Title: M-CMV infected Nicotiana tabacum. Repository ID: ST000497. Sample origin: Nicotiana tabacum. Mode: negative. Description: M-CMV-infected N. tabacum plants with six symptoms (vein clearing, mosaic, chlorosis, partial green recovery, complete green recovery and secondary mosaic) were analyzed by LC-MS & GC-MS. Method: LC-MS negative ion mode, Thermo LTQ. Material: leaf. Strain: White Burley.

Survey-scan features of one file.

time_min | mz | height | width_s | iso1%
0.73 | 228.0 | 4.0e3 | 7 | -
0.73 | 340.3 | 3.5e3 | 5 | -
0.73 | 155.1 | 3.3e3 | 5 | -
0.73 | 357.1 | 2.7e3 | 6 | -
0.73 | 295.0 | 2.7e3 | 4 | -
0.73 | 467.9 | 2.3e3 | 1 | -
0.73 | 580.1 | 2.3e3 | 2 | -
0.73 | 80.3 | 1.8e3 | 4 | -
0.73 | 574.0 | 1.6e3 | 3 | -
0.73 | 299.0 | 6.5e3 | 4 | -
0.73 | 422.0 | 3.1e3 | 2 | -
0.73 | 346.0 | 3.0e3 | 3 | -
0.73 | 109.1 | 2.9e3 | 3 | -
0.73 | 460.3 | 2.5e3 | 5 | -
0.73 | 595.4 | 2.5e3 | 4 | -
0.73 | 516.9 | 2.2e3 | 3 | -
0.73 | 310.0 | 2.2e3 | 4 | -
0.73 | 507.7 | 1.8e3 | 4 | -
0.73 | 655.0 | 1.8e3 | 4 | -
0.73 | 530.1 | 1.7e3 | 4 | -
0.73 | 412.0 | 1.6e3 | 2 | -
0.73 | 615.7 | 1.4e3 | 4 | -
0.73 | 674.1 | 1.3e3 | 4 | -
0.73 | 641.2 | 1.2e3 | 3 | -
0.74 | 189.1 | 6.5e3 | 3 | -
0.74 | 172.1 | 5.6e3 | 3 | -
0.74 | 256.3 | 4.7e3 | 7 | -
0.74 | 271.0 | 3.4e3 | 6 | -
0.74 | 240.1 | 2.7e3 | 5 | -
0.74 | 300.1 | 2.3e3 | 5 | -
0.74 | 518.0 | 1.9e3 | 3 | -
0.74 | 549.0 | 1.7e3 | 4 | -
0.74 | 496.0 | 1.6e3 | 5 | -
0.74 | 539.0 | 1.6e3 | 4 | -
0.74 | 656.0 | 1.6e3 | 2 | -
0.74 | 408.1 | 1.4e3 | 3 | -
0.74 | 636.9 | 1.1e3 | 4 | -
0.74 | 351.9 | 1.1e3 | 4 | -
0.74 | 698.1 | 1.1e3 | 3 | -
0.75 | 177.1 | 7.1e3 | 8 | -
0.75 | 290.1 | 3.8e3 | 3 | -
0.75 | 495.2 | 2.9e3 | 3 | -
0.75 | 473.3 | 2.6e3 | 3 | -
0.75 | 831.1 | 2.6e3 | 2 | -
0.75 | 330.8 | 2.2e3 | 2 | -
0.75 | 297.0 | 2.1e3 | 7 | -
0.75 | 593.0 | 1.2e3 | 3 | -
0.75 | 600.5 | 9.4e2 | 4 | -
0.76 | 334.7 | 6.2e3 | 2 | -
0.76 | 553.0 | 5.2e3 | 3 | -
0.76 | 461.1 | 4.6e3 | 2 | -
0.76 | 493.0 | 4.3e3 | 3 | -
0.76 | 478.1 | 3.4e3 | 4 | -
0.76 | 640.0 | 3.2e3 | 5 | -
0.76 | 292.2 | 2.8e3 | 3 | -
0.76 | 318.2 | 1.7e3 | 2 | -
0.76 | 699.0 | 1.5e3 | 2 | -
0.76 | 296.1 | 1.3e3 | 4 | -
0.76 | 506.4 | 1.2e3 | 3 | -
0.76 | 519.1 | 1.2e3 | 2 | -
0.76 | 833.1 | 1.2e3 | 3 | -
0.76 | 678.3 | 1.2e3 | 3 | -
0.76 | 612.0 | 8.5e2 | 4 | -
0.76 | 291.1 | 7.0e3 | 2 | -
0.76 | 275.1 | 6.3e3 | 2 | -
0.76 | 276.3 | 3.6e3 | 2 | -
0.76 | 265.1 | 2.1e3 | 6 | -
0.76 | 314.0 | 1.8e3 | 5 | -
0.76 | 266.1 | 1.8e3 | 6 | -
0.76 | 459.1 | 1.7e3 | 3 | -
0.76 | 476.0 | 1.7e3 | 4 | -
0.76 | 407.2 | 1.3e3 | 6 | -
0.76 | 757.2 | 1.2e3 | 3 | -
0.76 | 534.2 | 1.1e3 | 3 | -
0.76 | 547.3 | 1.0e3 | 7 | -
0.76 | 670.5 | 8.7e2 | 3 | -
0.77 | 90.2 | 5.1e3 | 13 | -
0.77 | 323.1 | 4.2e3 | 8 | -
0.77 | 362.4 | 2.5e3 | 3 | -
0.77 | 340.0 | 1.9e3 | 4 | -
0.77 | 530.8 | 1.1e3 | 3 | -
0.77 | 498.1 | 1.0e3 | 3 | -
0.78 | 219.9 | 7.2e3 | 2 | -
0.78 | 203.1 | 5.9e3 | 3 | -
0.78 | 330.0 | 1.6e3 | 3 | -
0.78 | 463.9 | 1.5e3 | 4 | -
0.78 | 467.1 | 1.0e3 | 2 | -
0.78 | 483.3 | 9.6e2 | 2 | -
0.79 | 277.0 | 3.7e3 | 8 | 30
0.79 | 302.1 | 3.2e3 | 3 | -
0.79 | 190.2 | 2.3e3 | 6 | -
0.79 | 400.0 | 1.1e3 | 4 | -
0.79 | 523.9 | 9.4e2 | 3 | -
0.79 | 210.0 | 2.9e3 | 3 | -
0.79 | 383.9 | 2.1e3 | 3 | -
0.79 | 236.1 | 1.7e3 | 6 | -
0.80 | 249.9 | 4.8e3 | 3 | -
0.80 | 86.0 | 3.0e3 | 5 | -
0.81 | 479.0 | 4.0e3 | 5 | 21
0.81 | 517.1 | 1.7e3 | 1 | -
0.81 | 544.0 | 1.1e3 | 3 | -
0.81 | 590.1 | 1.1e3 | 2 | -
0.81 | 565.0 | 9.8e2 | 2 | -
0.81 | 526.3 | 9.8e2 | 3 | -
0.82 | 478.8 | 5.7e3 | 4 | 15
0.82 | 421.0 | 5.6e3 | 3 | -
0.82 | 528.2 | 2.9e3 | 3 | 38
0.82 | 515.2 | 2.9e3 | 2 | -
0.82 | 783.1 | 2.6e3 | 3 | -
0.82 | 728.4 | 2.1e3 | 2 | 54
0.82 | 543.0 | 1.8e3 | 3 | -
0.82 | 566.1 | 1.6e3 | 4 | -
0.82 | 791.1 | 1.5e3 | 3 | -
0.82 | 786.1 | 1.2e3 | 3 | -
0.82 | 824.7 | 1.1e3 | 3 | -
0.82 | 540.5 | 1.1e3 | 5 | -
0.82 | 558.4 | 1.1e3 | 3 | -
0.83 | 377.2 | 7.2e3 | 2 | -
0.83 | 743.2 | 5.3e3 | 2 | -
0.83 | 374.1 | 3.4e3 | 2 | -
0.83 | 729.2 | 2.8e3 | 3 | -
0.83 | 477.2 | 2.7e3 | 2 | -
0.83 | 727.2 | 2.6e3 | 2 | -
0.83 | 527.6 | 2.4e3 | 2 | -
0.83 | 806.2 | 2.0e3 | 3 | -
0.83 | 767.8 | 1.9e3 | 2 | 21
0.83 | 487.1 | 1.8e3 | 3 | -
0.83 | 781.2 | 1.6e3 | 2 | -
0.83 | 867.9 | 1.3e3 | 3 | -
0.83 | 737.1 | 9.5e2 | 2 | -
0.83 | 788.7 | 2.9e3 | 3 | -
0.83 | 805.6 | 1.8e3 | 3 | -
0.83 | 487.3 | 1.6e3 | 3 | -
0.83 | 442.9 | 1.4e3 | 3 | -
0.83 | 496.6 | 1.4e3 | 3 | -
0.83 | 480.2 | 1.3e3 | 5 | -
0.83 | 751.0 | 1.2e3 | 3 | -
0.83 | 406.9 | 1.2e3 | 3 | -
0.83 | 766.3 | 1.1e3 | 3 | -
0.83 | 501.1 | 1.1e3 | 4 | -
0.83 | 534.2 | 9.3e2 | 4 | -
0.83 | 466.0 | 9.2e2 | 3 | -
0.83 | 585.0 | 8.0e2 | 3 | -
0.84 | 130.1 | 7.1e3 | 2 | -
0.84 | 422.1 | 4.4e3 | 4 | -
0.84 | 418.5 | 3.6e3 | 2 | -
0.84 | 463.1 | 2.2e3 | 1 | -
0.84 | 464.4 | 1.2e3 | 3 | -
0.84 | 537.3 | 7.9e2 | 3 | -
0.84 | 519.7 | 7.7e2 | 4 | -
0.85 | 106.0 | 3.2e3 | 4 | -
0.86 | 285.9 | 1.1e3 | 1 | -
0.86 | 199.1 | 4.0e3 | 3 | -
0.86 | 665.2 | 2.6e3 | 2 | 32
0.86 | 264.0 | 1.1e3 | 2 | -
0.86 | 315.1 | 9.5e2 | 3 | -
0.87 | 236.2 | 1.0e3 | 4 | -
0.87 | 372.9 | 9.1e2 | 3 | -
0.87 | 356.4 | 8.3e2 | 5 | -
0.88 | 332.8 | 2.0e3 | 5 | -
0.88 | 349.0 | 8.3e2 | 6 | -
0.89 | 309.1 | 1.8e3 | 3 | -
0.89 | 333.1 | 1.5e3 | 6 | -
0.89 | 303.3 | 1.4e3 | 3 | -
0.89 | 206.2 | 9.6e2 | 5 | -
0.90 | 260.1 | 5.3e3 | 2 | -
0.90 | 417.1 | 2.4e3 | 2 | -
0.90 | 236.8 | 1.9e3 | 8 | 20
0.90 | 259.1 | 1.1e3 | 4 | -
0.90 | 326.1 | 9.7e2 | 2 | -
0.90 | 288.2 | 8.0e2 | 2 | -
0.91 | 220.1 | 1.2e3 | 6 | -
0.91 | 110.1 | 8.7e2 | 9 | -
0.91 | 265.0 | 6.1e3 | 3 | 18
0.92 | 215.1 | 4.5e3 | 2 | -
0.92 | 156.1 | 1.1e3 | 13 | -
0.92 | 318.1 | 7.9e2 | 3 | -
0.93 | 503.2 | 5.7e3 | 2 | 24
0.93 | 665.1 | 1.8e3 | 2 | 44
0.93 | 277.9 | 8.3e2 | 7 | -
0.93 | 525.3 | 8.1e2 | 3 | -
0.94 | 307.1 | 1.1e3 | 3 | -
0.95 | 550.2 | 1.1e3 | 7 | 26
0.95 | 351.1 | 9.8e2 | 2 | -
0.95 | 350.2 | 9.4e2 | 2 | -
0.96 | 238.9 | 1.7e3 | 3 | -
0.96 | 297.1 | 1.2e3 | 5 | -
0.97 | 94.0 | 2.5e3 | 41 | -
0.97 | 536.2 | 1.9e3 | 4 | 33
0.97 | 382.2 | 1.3e3 | 3 | 24
0.98 | 536.4 | 1.4e3 | 4 | 44
0.99 | 287.2 | 1.0e3 | 2 | -
1.00 | 827.2 | 1.0e3 | 2 | -
1.00 | 263.0 | 9.7e2 | 2 | -
1.00 | 274.2 | 8.2e2 | 3 | -
1.01 | 327.2 | 3.3e3 | 2 | 16
1.01 | 266.8 | 1.7e3 | 2 | -
1.03 | 243.1 | 3.4e3 | 2 | -
1.03 | 320.2 | 9.4e2 | 3 | -
1.04 | 305.1 | 6.3e3 | 2 | 12
1.04 | 320.1 | 1.9e3 | 3 | 24
1.05 | 311.1 | 1.6e3 | 2 | -
1.05 | 252.2 | 1.0e3 | 2 | -
1.05 | 253.0 | 4.0e3 | 3 | -
1.05 | 271.0 | 2.4e3 | 2 | -
1.05 | 325.1 | 9.7e2 | 4 | -
1.06 | 267.0 | 2.1e3 | 3 | -
1.06 | 194.0 | 1.9e3 | 2 | -
1.06 | 257.1 | 1.4e3 | 3 | -
1.07 | 302.9 | 5.5e3 | 2 | -
1.07 | 268.9 | 3.4e3 | 3 | 24
1.07 | 477.3 | 3.0e3 | 1 | 37
1.07 | 331.0 | 2.5e3 | 2 | -
1.07 | 493.2 | 2.3e3 | 2 | 37
1.07 | 359.2 | 2.0e3 | 2 | 29
1.07 | 312.9 | 2.0e3 | 4 | -
1.07 | 250.9 | 2.0e3 | 2 | -
1.07 | 204.1 | 1.8e3 | 2 | -
1.07 | 268.1 | 1.7e3 | 3 | -
1.07 | 212.1 | 1.6e3 | 4 | -
1.07 | 249.1 | 1.5e3 | 3 | -
1.07 | 669.3 | 1.3e3 | 2 | -
1.07 | 196.2 | 1.2e3 | 2 | -
1.07 | 338.2 | 1.2e3 | 2 | 30
1.07 | 295.1 | 1.1e3 | 2 | -
1.07 | 403.3 | 1.1e3 | 2 | -
1.07 | 417.1 | 1.1e3 | 2 | -
1.07 | 312.1 | 1.0e3 | 5 | -
1.07 | 404.2 | 1.0e3 | 2 | -
1.07 | 479.2 | 1.0e3 | 2 | 35
1.07 | 536.3 | 8.7e2 | 3 | -
1.07 | 551.3 | 8.6e2 | 2 | -
1.08 | 312.6 | 2.4e3 | 4 | -
1.08 | 401.2 | 2.1e3 | 2 | -
1.08 | 402.4 | 1.8e3 | 2 | -
1.08 | 215.0 | 1.5e3 | 2 | -
1.08 | 235.1 | 1.5e3 | 2 | -
1.08 | 535.3 | 1.1e3 | 2 | -
1.08 | 405.1 | 7.5e2 | 2 | -
1.09 | 202.0 | 5.2e3 | 2 | -
1.09 | 245.1 | 2.7e3 | 2 | -
1.09 | 206.1 | 2.0e3 | 3 | -
1.09 | 308.0 | 1.2e3 | 3 | -
1.11 | 373.2 | 2.4e3 | 2 | 17
1.12 | 297.2 | 1.4e3 | 2 | -
1.13 | 246.9 | 4.2e3 | 2 | -
1.14 | 503.2 | 6.0e3 | 2 | 22
1.14 | 439.1 | 1.9e3 | 2 | -
1.14 | 433.2 | 9.0e2 | 2 | 47
1.14 | 989.1 | 1.0e3 | 3 | 47
1.15 | 137.0 | 6.6e3 | 2 | -
1.15 | 259.2 | 1.9e3 | 4 | -
1.16 | 257.2 | 1.9e3 | 2 | -
1.16 | 325.1 | 8.0e2 | 2 | -
1.17 | 100.1 | 4.9e3 | 90 | -
1.17 | 267.1 | 3.3e3 | 3 | -
1.17 | 313.1 | 2.9e3 | 1 | -
1.17 | 346.1 | 1.1e3 | 2 | -
1.17 | 473.3 | 9.3e2 | 2 | 31
1.17 | 316.3 | 8.9e2 | 4 | -
1.17 | 405.2 | 8.7e2 | 2 | 22
1.18 | 188.2 | 3.6e3 | 2 | -
1.18 | 217.0 | 3.1e3 | 2 | -
1.18 | 261.0 | 2.7e3 | 2 | -
1.18 | 216.0 | 1.8e3 | 2 | -
1.18 | 235.1 | 1.5e3 | 2 | -
1.18 | 303.1 | 1.3e3 | 2 | -
1.18 | 278.5 | 1.1e3 | 3 | -
1.18 | 287.0 | 8.1e2 | 2 | -
1.18 | 258.3 | 7.8e2 | 4 | -
1.18 | 365.1 | 7.4e2 | 4 | -
1.18 | 172.1 | 4.3e3 | 2 | -
1.18 | 279.1 | 3.7e3 | 2 | -
1.18 | 302.1 | 1.4e3 | 2 | -
1.18 | 301.2 | 9.4e2 | 2 | -
1.18 | 437.1 | 8.2e2 | 4 | -
1.18 | 250.1 | 7.6e2 | 9 | -
1.19 | 226.0 | 5.2e3 | 2 | -
1.19 | 229.9 | 2.1e3 | 3 | -
1.19 | 228.1 | 1.2e3 | 4 | -
1.19 | 371.2 | 8.8e2 | 2 | -
1.19 | 240.0 | 7.4e2 | 8 | -
1.21 | 190.1 | 1.8e3 | 9 | -
1.21 | 470.2 | 1.1e3 | 2 | -
1.21 | 327.0 | 9.6e2 | 2 | -
1.22 | 302.1 | 7.4e2 | 2 | -
1.23 | 467.2 | 1.6e3 | 2 | -
1.23 | 443.0 | 1.1e3 | 3 | 32
1.25 | 282.2 | 1.2e3 | 4 | -
1.25 | 196.0 | 8.2e2 | 5 | -
1.27 | 259.1 | 1.3e3 | 4 | -
1.27 | 396.9 | 1.1e3 | 3 | 30
1.27 | 273.9 | 1.0e3 | 4 | -
1.27 | 380.2 | 1.0e3 | 2 | -
1.27 | 239.0 | 9.9e2 | 8 | -
1.27 | 327.3 | 8.0e2 | 5 | -
1.27 | 458.9 | 5.6e3 | 2 | -
1.27 | 433.1 | 3.0e3 | 2 | 27
1.27 | 216.2 | 2.0e3 | 3 | -
1.27 | 396.5 | 1.6e3 | 4 | -
1.28 | 503.0 | 3.8e3 | 3 | 27
1.28 | 373.2 | 2.8e3 | 3 | 22
1.28 | 296.3 | 9.8e2 | 3 | -
1.29 | 297.1 | 6.4e3 | 2 | 17
1.29 | 173.1 | 4.1e3 | 2 | -
1.29 | 610.1 | 1.9e3 | 2 | -
1.29 | 457.8 | 1.6e3 | 3 | -
1.30 | 217.0 | 4.9e3 | 2 | -
1.30 | 467.2 | 1.9e3 | 2 | 31
1.30 | 457.3 | 1.0e3 | 3 | -
1.30 | 323.2 | 8.6e2 | 3 | -
1.30 | 350.2 | 7.5e2 | 2 | -
1.31 | 264.1 | 7.5e2 | 3 | -
1.31 | 170.0 | 6.7e3 | 3 | -
1.32 | 304.6 | 2.1e3 | 2 | -
1.32 | 353.2 | 7.9e2 | 3 | -
1.32 | 344.2 | 7.9e2 | 4 | -
1.33 | 361.1 | 6.7e3 | 1 | 17
1.33 | 611.1 | 3.8e3 | 1 | -
1.33 | 501.3 | 3.3e3 | 2 | -
1.33 | 142.0 | 2.5e3 | 2 | -
1.33 | 188.0 | 2.2e3 | 3 | -
1.33 | 338.0 | 1.1e3 | 2 | 28
1.33 | 650.3 | 9.4e2 | 2 | -
1.34 | 328.4 | 1.9e3 | 3 | -
1.34 | 314.2 | 1.0e3 | 5 | -
1.34 | 421.2 | 9.7e2 | 2 | -
1.35 | 311.1 | 3.5e3 | 2 | 15
1.36 | 458.2 | 2.6e3 | 2 | -
1.36 | 385.2 | 9.2e2 | 2 | -
1.36 | 260.2 | 8.4e2 | 6 | -
1.36 | 433.4 | 1.2e3 | 2 | -
1.37 | 509.2 | 4.1e3 | 2 | -
1.37 | 261.0 | 3.8e3 | 2 | 14
1.37 | 327.0 | 3.7e3 | 2 | -
1.37 | 343.0 | 3.4e3 | 5 | -
1.37 | 315.1 | 3.2e3 | 2 | -
1.37 | 643.1 | 3.0e3 | 1 | 50
1.37 | 234.1 | 2.4e3 | 3 | -
1.37 | 217.2 | 2.0e3 | 2 | -
1.37 | 525.1 | 1.3e3 | 3 | -
1.37 | 288.1 | 1.0e3 | 5 | -
1.37 | 526.2 | 1.0e3 | 1 | -
1.37 | 511.2 | 8.5e2 | 1 | -
1.38 | 304.1 | 3.6e3 | 3 | -
1.38 | 533.1 | 1.8e3 | 2 | -
1.38 | 522.4 | 1.4e3 | 2 | -
1.38 | 415.3 | 1.3e3 | 3 | -
1.38 | 224.3 | 1.3e3 | 4 | -
1.38 | 299.2 | 1.2e3 | 2 | -
1.38 | 478.0 | 9.8e2 | 4 | 47
1.38 | 777.8 | 7.7e2 | 3 | -
1.38 | 365.2 | 7.6e2 | 4 | -
1.38 | 281.2 | 6.5e3 | 2 | -
1.38 | 194.9 | 5.4e3 | 3 | -
1.38 | 205.1 | 4.5e3 | 3 | 25
1.38 | 267.0 | 3.1e3 | 2 | -
1.38 | 194.1 | 2.8e3 | 2 | -
1.38 | 309.2 | 1.6e3 | 2 | -
1.38 | 233.1 | 1.4e3 | 3 | -
1.38 | 423.2 | 1.2e3 | 4 | -
1.38 | 383.0 | 9.6e2 | 2 | -
1.38 | 366.3 | 7.5e2 | 2 | -
1.38 | 481.4 | 7.3e2 | 2 | -
1.39 | 251.0 | 1.6e3 | 2 | 21
1.39 | 321.1 | 1.0e3 | 2 | -
1.39 | 176.0 | 9.8e2 | 5 | -
1.39 | 419.1 | 8.6e2 | 2 | -
1.39 | 265.1 | 8.1e2 | 2 | -
1.40 | 188.1 | 1.5e3 | 3 | -
1.40 | 324.3 | 9.1e2 | 4 | -
1.40 | 264.2 | 8.3e2 | 2 | -
1.41 | 360.1 | 8.9e2 | 2 | -
1.42 | 341.1 | 7.1e3 | 2 | 16
1.42 | 323.2 | 2.2e3 | 2 | -
1.42 | 359.2 | 1.3e3 | 2 | -
1.42 | 236.3 | 1.3e3 | 8 | -
1.42 | 727.3 | 8.3e2 | 3 | -
1.42 | 192.9 | 4.2e3 | 10 | -
1.42 | 234.9 | 2.6e3 | 2 | -
1.42 | 86.2 | 2.0e3 | 32 | -
1.42 | 439.2 | 1.8e3 | 3 | 27
1.42 | 633.2 | 1.6e3 | 2 | -
1.42 | 257.1 | 1.1e3 | 6 | -
1.42 | 316.2 | 9.6e2 | 3 | -
1.42 | 514.3 | 7.9e2 | 3 | -
1.42 | 358.3 | 7.8e2 | 3 | -
1.42 | 317.4 | 7.7e2 | 3 | -
1.43 | 302.1 | 1.6e3 | 2 | -
1.43 | 258.0 | 1.4e3 | 2 | -
1.43 | 259.0 | 9.4e2 | 3 | -
1.44 | 293.2 | 6.0e3 | 2 | 19
1.44 | 280.1 | 2.8e3 | 1 | -
1.44 | 210.0 | 1.9e3 | 2 | -
1.44 | 474.3 | 7.7e2 | 3 | -
1.45 | 421.3 | 4.6e3 | 1 | -
1.45 | 382.2 | 2.8e3 | 1 | -
1.45 | 665.2 | 2.2e3 | 3 | 24
1.45 | 140.0 | 1.6e3 | 3 | -
1.46 | 285.2 | 4.0e3 | 2 | -
